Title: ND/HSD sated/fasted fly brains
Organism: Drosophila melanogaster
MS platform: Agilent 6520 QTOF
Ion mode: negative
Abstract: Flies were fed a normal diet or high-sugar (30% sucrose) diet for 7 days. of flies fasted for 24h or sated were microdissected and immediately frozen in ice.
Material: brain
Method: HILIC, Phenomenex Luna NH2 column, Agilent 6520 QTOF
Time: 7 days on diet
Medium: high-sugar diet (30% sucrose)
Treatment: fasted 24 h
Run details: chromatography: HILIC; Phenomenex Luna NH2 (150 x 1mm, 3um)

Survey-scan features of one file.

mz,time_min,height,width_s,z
287.910,0.13,7.1e2,17,-
249.020,0.15,1.4e3,8,-
474.840,0.21,1.8e3,64,-
261.060,0.23,9.4e2,8,-
285.046,0.26,8.3e2,15,-
414.872,0.26,6.6e2,11,-
968.999,0.30,7.1e2,29,-
152.931,0.33,7.3e2,9,-
261.058,0.35,8.6e2,21,-
259.922,0.38,6.5e2,13,-
199.169,0.40,8.6e2,8,-
287.914,0.40,7.2e2,22,-
475.842,0.41,6.7e2,32,-
265.149,0.41,6.7e2,11,-
186.973,0.45,9.6e2,36,-
233.045,0.46,1.7e3,28,-
395.864,0.50,6.8e2,24,-
417.075,0.55,8.6e2,13,-
335.899,0.60,1.2e3,5,-
285.045,0.60,9.5e2,10,-
135.970,0.60,7.4e2,33,-
274.879,0.65,6.7e2,19,-
235.182,0.66,8.7e2,38,-
335.903,0.68,1.3e3,19,-
414.873,0.68,6.8e2,15,-
285.095,0.70,1.6e3,6,-
352.859,0.70,7.6e2,10,-
150.935,0.73,1.1e3,30,-
727.990,0.73,6.5e2,18,-
330.918,0.75,7.5e2,20,-
176.928,0.80,9.9e2,43,-
257.923,0.80,6.6e2,32,-
235.178,0.81,8.5e2,11,-
247.046,0.83,1.6e3,19,-
310.902,0.85,1.1e3,15,-
120.036,0.86,8.3e2,15,-
259.919,0.93,6.8e2,43,-
352.856,0.96,8.6e2,27,-
254.956,0.96,6.7e2,13,-
380.897,0.98,7.0e2,32,-
969.001,0.98,6.7e2,34,-
310.898,1.00,1.1e3,7,-
254.904,1.00,9.8e2,80,-
398.861,1.00,6.8e2,23,-
337.897,1.01,1.3e3,35,-
177.041,1.01,1.0e3,49,-
261.058,1.01,6.8e2,31,-
208.070,1.03,1.8e3,51,-
234.922,1.03,1.5e3,85,-
156.950,1.05,1.3e3,17,-
212.914,1.05,7.3e2,31,-
285.047,1.06,1.2e3,39,-
254.908,1.06,6.7e2,13,-
247.050,1.08,1.5e3,22,-
193.053,1.08,1.1e3,16,-
314.907,1.08,6.5e2,6,-
212.074,1.10,7.8e2,8,-
364.887,1.11,6.9e2,21,-
263.042,1.13,7.7e2,12,-
310.901,1.16,9.2e2,29,-
257.927,1.16,8.5e2,12,-
335.901,1.21,1.4e3,43,-
214.912,1.21,9.2e2,30,-
352.852,1.21,7.5e2,15,-
174.955,1.23,1.9e3,47,-
247.046,1.23,1.6e3,22,-
233.044,1.26,1.6e3,69,-
233.921,1.26,1.2e3,10,-
1042.031,1.26,6.6e2,12,-
435.082,1.28,8.6e2,17,-
208.071,1.31,1.5e3,8,-
120.036,1.31,7.6e2,8,-
208.070,1.33,1.7e3,46,-
270.878,1.33,1.4e3,11,-
138.939,1.33,9.1e2,24,-
312.905,1.35,8.3e2,21,-
358.880,1.36,9.3e2,41,-
253.021,1.38,7.8e2,9,-
233.047,1.40,1.3e3,7,-
285.044,1.40,9.5e2,36,-
156.947,1.43,1.3e3,26,-
270.880,1.45,1.2e3,20,-
352.854,1.45,6.6e2,8,-
253.017,1.46,7.1e2,10,-
261.055,1.46,7.0e2,9,-
152.931,1.48,6.8e2,6,-
706.997,1.50,7.1e2,27,-
275.105,1.50,6.6e2,31,-
288.909,1.53,1.6e3,76,-
233.926,1.55,9.8e2,8,-
691.977,1.56,1.8e3,7,-
1015.984,1.56,1.6e3,21,-
1031.983,1.56,1.0e3,4,-
968.994,1.56,8.4e2,14,-
807.990,1.56,7.8e2,5,-
486.451,1.56,6.8e2,14,-
794.006,1.56,6.5e2,6,-
490.415,1.58,6.7e2,12,-
121.029,1.60,1.0e3,16,-
638.588,1.60,7.9e2,9,-
